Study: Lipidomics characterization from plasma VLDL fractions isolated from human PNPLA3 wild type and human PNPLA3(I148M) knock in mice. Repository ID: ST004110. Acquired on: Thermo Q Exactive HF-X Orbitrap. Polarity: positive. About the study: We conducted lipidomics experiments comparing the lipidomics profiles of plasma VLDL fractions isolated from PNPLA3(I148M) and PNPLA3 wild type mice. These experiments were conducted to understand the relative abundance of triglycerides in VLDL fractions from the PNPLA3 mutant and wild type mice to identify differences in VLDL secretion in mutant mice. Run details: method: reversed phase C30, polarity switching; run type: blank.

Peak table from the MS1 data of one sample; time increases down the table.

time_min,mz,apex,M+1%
18.77,343.246,1.6e5,-
18.77,739.704,1.5e5,-
18.78,269.161,2.3e5,-
18.78,297.167,1.7e5,-
18.78,323.182,1.6e5,-
18.80,577.548,2.3e5,-
18.80,647.559,2.3e5,-
18.80,414.269,2.2e5,-
18.80,760.221,2.2e5,-
18.80,618.638,2.0e5,-
18.80,483.272,1.6e5,-
18.82,646.592,3.1e5,-
18.82,227.212,2.2e5,-
18.82,307.249,2.0e5,-
18.82,293.270,1.9e5,-
18.82,338.108,1.8e5,-
18.82,413.324,1.5e5,-
18.84,785.688,2.7e5,-
18.84,496.385,2.1e5,-
18.84,280.176,1.8e5,-
18.84,291.254,1.8e5,-
18.84,961.831,1.5e5,-
18.86,638.628,1.8e5,-
18.87,327.177,2.5e5,-
18.89,730.684,2.3e5,-
18.90,311.256,2.3e5,-
18.90,633.578,1.8e5,-
18.90,573.572,1.8e5,-
18.91,356.285,3.3e5,-
18.91,425.287,3.0e5,-
18.91,726.463,2.9e5,-
18.91,277.202,2.5e5,-
18.91,211.180,2.4e5,-
18.91,453.398,2.2e5,-
18.91,859.761,1.9e5,-
18.93,1187.307,4.7e5,68
18.93,1813.500,4.3e5,120
18.93,667.663,3.3e5,-
18.93,388.254,2.9e5,-
18.93,494.476,2.7e5,-
